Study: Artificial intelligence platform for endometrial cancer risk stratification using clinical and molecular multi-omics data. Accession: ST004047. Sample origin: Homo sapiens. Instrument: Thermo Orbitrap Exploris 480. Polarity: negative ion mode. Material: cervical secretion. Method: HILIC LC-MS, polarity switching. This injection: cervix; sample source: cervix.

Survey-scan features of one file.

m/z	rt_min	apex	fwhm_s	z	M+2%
754.973	6.75	1.7e6	11	1	-
672.970	6.75	1.6e6	16	-	-
373.011	6.75	1.4e6	16	-	-
836.977	6.75	1.2e6	14	-	-
649.009	6.75	1.2e6	10	-	-
886.467	6.75	7.2e5	6	-	-
1114.935	6.75	7.2e5	3	-	-
717.966	6.75	5.6e5	14	-	-
751.481	6.75	5.5e5	9	2	-
615.992	6.75	5.5e5	17	-	-
635.040	6.75	5.4e5	13	-	-
426.961	6.75	4.9e5	9	-	-
799.969	6.75	4.6e5	12	-	-
986.011	6.75	4.4e5	13	-	-
873.986	6.75	4.3e5	4	-	-
724.983	6.75	4.1e5	15	-	-
794.967	6.75	4.0e5	4	-	-
82.004	6.75	3.8e5	8	-	-
633.002	6.75	3.3e5	7	-	-
361.236	6.75	3.0e5	6	-	-
893.950	6.75	3.0e5	3	-	-
410.970	6.75	2.9e5	7	-	-
796.960	6.75	2.5e5	4	-	-
731.013	6.75	2.5e5	5	-	-
134.044	6.75	2.5e5	5	-	-
778.934	6.75	2.4e5	9	-	-
391.071	6.75	2.0e5	4	-	-
171.028	6.76	1.1e6	18	-	-
770.946	6.76	4.6e5	18	-	-
1073.931	6.76	4.5e5	3	-	-
857.446	6.76	4.1e5	16	-	-
712.963	6.76	4.0e5	18	-	-
524.995	6.76	4.0e5	18	-	-
360.990	6.76	3.1e5	15	-	-
840.971	6.76	2.7e5	3	-	-
127.997	6.76	2.4e5	9	-	-
876.908	6.76	2.1e5	5	-	-
141.011	6.78	2.2e6	7	-	-
403.000	6.78	1.9e6	15	-	-
710.480	6.78	5.8e5	17	-	-
811.947	6.78	3.9e5	8	-	-
905.932	6.78	3.3e5	7	-	-
318.018	6.79	6.3e5	6	-	-
700.954	6.79	4.6e5	7	-	-
673.028	6.79	4.0e5	17	-	-
630.960	6.79	3.7e5	8	-	-
802.955	6.79	3.6e5	15	-	-
676.963	6.79	3.5e5	15	-	-
921.908	6.80	4.1e5	14	-	-
132.030	6.81	8.4e5	6	-	-
688.974	6.81	7.7e5	12	-	-
729.942	6.81	3.4e5	15	-	-
673.974	6.81	2.9e5	8	-	-
141.037	6.81	2.1e5	8	-	-
236.015	6.82	9.8e5	7	-	-
274.976	6.82	6.6e5	13	-	-
240.081	6.82	4.5e5	3	-	-
1056.893	6.82	4.2e5	11	-	-
379.050	6.82	3.0e5	11	-	-
181.061	6.82	2.6e5	6	-	-
141.000	6.82	2.4e5	10	-	-
140.977	6.82	2.3e5	14	-	-
844.963	6.83	2.0e6	16	1	-
119.017	6.83	1.4e6	15	-	-
356.979	6.83	1.2e6	11	-	-
221.067	6.83	1.2e6	13	-	-
87.009	6.83	1.1e6	9	-	-
897.946	6.83	9.5e5	11	-	-
411.991	6.83	8.8e5	18	-	-
792.484	6.83	5.8e5	11	-	-
390.041	6.83	5.3e5	3	-	-
659.001	6.83	5.1e5	15	-	-
73.000	6.83	4.6e5	16	-	-
341.109	6.83	3.7e5	8	-	-
1067.010	6.83	3.5e5	13	-	-
951.431	6.83	2.9e5	5	-	-
71.014	6.83	2.6e5	10	-	-
434.948	6.83	2.5e5	12	-	-
161.046	6.84	2.2e6	9	-	-
224.023	6.84	1.9e6	17	1	-
856.944	6.84	1.4e6	15	-	-
985.008	6.84	1.3e6	9	-	-
1090.973	6.84	8.1e5	15	-	-
722.461	6.84	6.6e5	6	-	-
729.976	6.84	6.2e5	7	-	-
918.980	6.84	6.1e5	7	-	-
1172.976	6.84	5.2e5	12	-	-
763.462	6.84	4.4e5	13	-	-
823.961	6.84	4.3e5	7	-	-
1048.964	6.84	4.3e5	13	-	-
116.972	6.84	4.1e5	4	-	-
155.033	6.84	3.5e5	17	-	-
917.945	6.84	3.5e5	11	-	-
888.923	6.84	3.4e5	17	-	-
243.049	6.84	2.9e5	5	-	-
97.029	6.84	2.4e5	6	-	-
803.962	6.85	1.7e6	12	1	-
926.967	6.85	1.7e6	16	1	-
1008.969	6.85	1.6e6	15	1	-
680.958	6.85	1.4e6	17	-	-
291.007	6.85	1.3e6	15	-	-
815.943	6.85	1.0e6	16	-	-
832.984	6.85	7.9e5	10	2	-
979.948	6.85	6.2e5	13	-	-
797.042	6.85	6.2e5	7	-	-
942.997	6.85	6.2e5	10	-	-
1085.913	6.85	5.9e5	5	-	-
967.966	6.85	5.9e5	12	-	-
303.070	6.85	5.7e5	8	-	-
1073.931	6.85	5.4e5	5	-	-
927.469	6.85	5.2e5	5	2	-
346.019	6.85	4.8e5	18	-	-
758.967	6.85	4.5e5	13	-	-
619.019	6.85	4.1e5	13	-	-
70.338	6.85	4.1e5	15	-	-
82.112	6.85	4.1e5	15	-	-
692.938	6.85	3.6e5	11	-	-
131.083	6.85	3.4e5	7	-	-
337.236	6.85	3.4e5	18	-	-
1024.943	6.85	3.4e5	9	-	-
560.978	6.85	3.0e5	14	-	-
731.012	6.85	2.7e5	8	-	-
602.988	6.85	2.5e5	3	-	-
91.223	6.85	2.4e5	15	-	-
689.478	6.85	2.1e5	5	-	-
762.960	6.86	2.1e6	17	1	-
696.989	6.86	1.7e6	18	1	-
750.980	6.86	1.7e6	13	-	-
627.976	6.86	9.6e5	15	-	-
733.940	6.86	6.3e5	18	-	-
782.959	6.86	6.3e5	15	-	-
804.464	6.86	6.1e5	14	-	-
1020.950	6.86	5.2e5	12	-	-
741.957	6.86	5.0e5	17	-	-
1044.912	6.86	4.4e5	11	-	-
779.997	6.86	4.3e5	17	-	-
946.933	6.86	3.1e5	9	-	-
269.212	6.86	3.1e5	5	-	-
185.043	6.86	2.9e5	19	-	-
860.942	6.86	2.9e5	18	-	-
516.952	6.86	2.7e5	15	-	-
478.975	6.86	2.3e5	5	-	-
246.981	6.87	2.8e6	23	1	-
658.000	6.87	2.0e6	14	-	-
591.025	6.87	1.8e6	17	1	-
668.977	6.87	1.7e6	15	2	-
709.978	6.87	1.6e6	12	-	-
180.059	6.87	1.4e6	8	-	-
791.982	6.87	1.3e6	14	-	-
307.028	6.87	1.2e6	15	-	-
860.994	6.87	1.1e6	16	1	-
938.948	6.87	9.6e5	13	-	-
845.465	6.87	7.7e5	9	-	-
1003.909	6.87	7.0e5	13	-	-
898.447	6.87	6.7e5	7	-	-
852.950	6.87	5.7e5	14	-	-
537.017	6.87	5.1e5	11	-	-
639.956	6.87	5.0e5	12	-	-
966.958	6.87	5.0e5	16	-	-
880.901	6.87	4.2e5	16	-	-
939.450	6.87	4.1e5	13	-	-
1033.433	6.87	4.0e5	13	-	-
125.025	6.87	3.9e5	8	-	-
209.004	6.87	3.8e5	14	-	-
82.004	6.87	3.7e5	12	-	-
1179.899	6.87	3.5e5	9	-	-
159.077	6.87	2.6e5	7	-	-
657.499	6.87	2.2e5	5	-	-
362.982	6.87	2.1e5	5	-	-
141.010	6.89	2.4e6	11	-	-
242.080	6.89	1.3e6	7	-	-
885.965	6.89	9.7e5	13	-	-
991.929	6.89	6.2e5	9	2	-
647.972	6.89	5.4e5	17	-	-
428.022	6.89	5.1e5	19	-	-
642.981	6.89	4.6e5	13	-	-
786.922	6.89	4.1e5	17	-	-
770.980	6.89	3.5e5	8	-	-
638.947	6.89	2.6e5	8	-	-
97.029	6.89	2.6e5	5	-	-
1091.975	6.89	2.1e5	6	-	-
614.986	6.90	1.7e6	17	-	-
721.959	6.90	1.1e6	16	-	-
455.014	6.90	7.8e5	15	-	-
586.974	6.90	6.3e5	10	-	-
909.927	6.90	6.2e5	16	-	-
720.951	6.90	4.0e5	3	-	-
329.988	6.90	3.9e5	19	-	-
576.999	6.90	3.8e5	16	-	-
659.952	6.90	3.4e5	8	-	-
606.970	6.90	3.1e5	11	-	-
157.087	6.90	2.1e5	13	-	-
778.993	6.91	1.5e6	16	-	-
263.013	6.91	1.3e6	19	-	-
868.925	6.91	9.2e5	15	1	-
532.983	6.91	9.1e5	19	-	-
827.923	6.91	5.0e5	8	-	-
835.940	6.91	4.6e5	11	-	-
628.477	6.91	4.1e5	9	-	-
962.908	6.91	3.9e5	16	-	-
941.902	6.91	3.6e5	7	-	-
869.426	6.91	3.2e5	6	2	-
681.961	6.91	3.0e5	11	-	-
1004.410	6.91	2.6e5	6	-	-
137.036	6.91	2.2e5	17	-	-
698.996	6.91	2.0e5	4	-	-
864.928	6.91	1.9e5	7	-	-
144.024	6.91	1.7e5	10	-	-
141.011	6.92	2.1e6	9	-	-
1032.931	6.92	1.0e6	15	-	-
166.984	6.92	4.4e5	16	-	-
742.458	6.92	2.7e5	5	-	-
635.992	6.92	2.5e5	6	-	-
710.980	6.92	2.4e5	5	-	-
1052.899	6.92	2.0e5	4	-	-
143.991	6.92	1.9e5	8	-	-
76.970	6.92	1.8e5	4	-	-
214.049	6.93	1.2e6	7	-	-
950.928	6.93	1.0e6	15	-	-
499.041	6.93	4.1e5	8	-	-
633.002	6.93	2.5e5	5	-	-
630.960	6.93	2.0e5	11	-	-
774.941	6.94	7.5e5	16	1	-
884.956	6.94	4.8e5	17	-	-
816.445	6.94	4.7e5	15	2	-
929.923	6.94	3.6e5	11	-	-
224.166	6.94	2.6e5	9	-	-
182.013	6.94	2.5e5	10	-	-
361.236	6.94	2.3e5	8	-	-
313.053	6.95	1.7e6	7	1	-
335.035	6.95	1.5e6	6	1	-
417.038	6.95	8.1e5	6	1	-
173.093	6.95	5.1e5	9	-	-
282.029	6.95	4.0e5	7	-	-
100.010	6.95	2.2e5	8	-	-
663.046	6.95	2.2e5	6	-	-
704.918	6.95	2.1e5	5	-	-
450.980	6.96	7.9e5	19	-	-
753.936	6.96	3.2e5	18	-	-
847.919	6.96	2.9e5	6	-	-
581.043	6.96	2.7e5	5	-	-
775.443	6.96	2.6e5	3	2	-
221.031	6.96	2.1e5	3	-	-
134.044	6.96	1.8e5	5	-	-
87.045	6.96	1.7e5	8	-	-
598.955	6.97	4.4e5	19	-	-
85.004	6.97	3.3e5	24	-	-
140.998	6.97	2.0e5	4	-	-
314.930	6.97	1.9e5	7	-	-
111.031	6.97	1.5e5	14	-	-
154.947	6.98	2.2e6	5	-	-
196.994	6.98	1.8e6	5	-	-
232.925	6.98	1.2e6	5	-	-
178.984	6.98	5.7e5	5	-	-
132.923	6.98	5.1e5	17	-	-
141.029	6.98	4.9e5	5	-	-
256.961	6.98	4.3e5	4	-	-
155.947	6.98	3.6e5	3	-	-
86.025	6.98	1.7e5	19	-	-
368.977	7.00	4.9e5	34	-	-
173.957	7.00	4.6e5	6	-	-
99.926	7.00	2.9e5	15	-	-
124.007	7.00	2.6e5	9	-	-
156.944	7.00	2.2e5	5	-	-
292.891	7.00	2.0e5	3	-	-
708.941	7.00	1.9e5	13	-	-
96.009	7.00	1.7e5	15	-	-
426.961	7.00	1.7e5	13	-	-
118.942	7.01	1.2e6	2	-	-
115.921	7.01	5.4e5	11	-	-
286.974	7.01	3.6e5	38	-	-
95.952	7.01	2.3e5	6	-	-
610.960	7.02	2.1e6	5	1	-
692.964	7.02	9.6e5	5	1	-
100.934	7.02	4.0e5	13	-	-
833.926	7.02	2.9e5	3	-	-
537.097	7.02	2.3e5	5	-	-
97.959	7.02	2.1e5	5	-	-
196.903	7.02	1.8e5	5	-	-
780.944	7.02	1.6e5	4	-	-
686.960	7.02	1.5e5	3	-	-
446.954	7.03	2.9e6	5	1	-
528.957	7.03	2.3e6	5	1	7
80.917	7.03	7.5e5	25	-	-
117.929	7.03	6.0e5	25	-	-
506.883	7.03	5.6e5	5	-	-
126.905	7.03	4.7e5	7	-	-
486.947	7.03	4.4e5	6	-	-
716.924	7.03	3.4e5	4	-	-
798.928	7.03	3.4e5	4	-	-
114.934	7.03	3.1e5	7	-	-
216.919	7.03	2.5e5	5	-	-
732.956	7.03	2.1e5	5	-	-
464.872	7.03	2.0e5	4	-	-
634.922	7.03	1.9e5	5	-	-
306.909	7.03	1.8e5	5	-	-
559.078	7.03	1.4e5	5	-	-
118.942	7.04	2.2e6	4	-	-
342.876	7.04	8.6e5	4	-	-
78.919	7.04	8.4e5	15	-	-
178.963	7.04	8.2e5	5	-	-
240.938	7.04	7.1e5	5	-	-
322.941	7.04	7.0e5	5	-	-
238.891	7.04	6.3e5	5	-	-
404.944	7.04	5.2e5	5	-	-
588.885	7.04	4.9e5	4	-	-
568.950	7.04	4.9e5	6	-	-
298.922	7.04	4.7e5	5	-	-
650.953	7.04	4.1e5	6	-	-
158.939	7.04	4.0e5	9	-	-
670.889	7.04	3.4e5	4	-	-
544.931	7.04	2.5e5	6	-	-
388.913	7.04	2.3e5	5	-	-
880.931	7.04	1.8e5	3	-	-
387.040	7.04	1.6e5	6	-	-
382.869	7.04	1.6e5	3	-	-
822.888	7.04	1.6e5	3	-	-
260.873	7.05	1.4e6	4	-	-
98.956	7.05	1.1e6	5	-	-
424.879	7.05	6.8e5	5	-	-
216.910	7.05	5.4e5	4	-	-
380.925	7.05	2.2e5	4	-	-
98.964	7.05	1.8e5	5	-	-
698.942	7.05	1.8e5	4	-	-
268.932	7.05	1.7e5	5	-	-
604.958	7.05	1.5e5	5	-	-
626.935	7.06	2.9e5	5	-	-
856.968	7.06	2.4e5	5	-	-
366.946	7.06	2.0e5	5	-	-
462.928	7.06	1.9e5	6	-	-
727.961	7.06	1.6e5	5	-	-
628.056	7.10	7.3e5	6	1	-
650.039	7.10	4.1e5	4	1	-
732.041	7.10	2.2e5	5	-	-
606.075	7.11	1.4e6	5	-	-
607.086	7.11	5.6e5	5	1	-
282.038	7.11	2.6e5	5	-	-
563.124	7.12	1.2e6	7	1	-
585.106	7.12	6.1e5	5	-	-
204.971	7.12	4.1e5	30	-	-
215.067	7.12	2.6e5	25	-	-
255.060	7.12	1.7e5	15	-	-
296.974	7.12	1.7e5	12	-	-
770.946	7.12	1.5e5	12	-	-
1090.973	7.12	1.4e5	9	-	-
292.049	7.12	1.4e5	5	-	-
96.960	7.13	2.2e6	4	-	-
281.058	7.13	2.9e5	8	-	-
325.114	7.13	2.6e5	7	-	-
72.993	7.13	2.1e5	15	-	-
791.982	7.13	1.6e5	6	-	-
277.042	7.13	1.6e5	13	-	-
704.918	7.13	1.5e5	9	-	-
733.940	7.13	1.5e5	11	-	-
1003.910	7.13	1.4e5	13	-	-
962.909	7.13	1.4e5	13	-	-
110.985	7.14	2.4e5	19	-	-
909.926	7.14	1.6e5	17	-	-
103.040	7.15	1.3e6	30	-	-
85.030	7.15	2.6e5	10	-	-
352.946	7.15	2.3e5	15	-	-
182.046	7.15	1.8e5	17	-	-
74.025	7.16	7.6e5	13	-	-
262.955	7.16	2.1e5	16	-	-
774.941	7.16	1.9e5	15	-	-
692.937	7.16	1.4e5	4	-	-
173.009	7.17	2.4e5	6	-	-
141.010	7.18	6.8e5	15	-	-
129.019	7.18	2.8e5	7	-	-
78.959	7.20	7.1e5	14	-	-
236.078	7.20	1.4e5	8	-	-
141.011	7.23	5.8e5	9	-	-
836.978	7.23	1.4e5	38	-	-
346.056	7.24	6.3e5	11	-	-
856.945	7.24	1.7e5	14	2	-
307.115	7.26	2.5e5	9	-	-
635.122	7.26	1.4e5	4	-	-
587.029	7.27	3.1e5	5	-	-
322.045	7.27	1.8e5	4	-	-
75.009	7.28	1.1e6	9	-	-
565.048	7.28	8.5e5	6	1	-
613.140	7.28	2.2e5	5	1	-
241.012	7.28	1.5e5	5	-	-
73.030	7.30	6.1e5	9	-	-
138.971	7.31	4.2e5	82	-	-
333.059	7.32	6.4e5	5	1	-
103.040	7.33	1.1e6	12	-	-
610.087	7.33	3.0e5	8	1	-
182.032	7.33	2.5e5	83	-	-
566.123	7.34	1.8e6	8	1	10
282.558	7.34	4.5e5	7	2	-
323.029	7.34	4.0e5	11	1	-
314.014	7.34	1.8e5	6	-	-
78.959	7.35	1.7e6	7	-	-
232.010	7.35	9.8e5	6	-	-
588.105	7.35	6.4e5	8	1	14
417.999	7.35	3.1e5	6	-	-
335.996	7.35	3.0e5	6	-	-
582.005	7.35	1.5e5	6	-	-
545.172	7.35	1.5e5	9	-	-
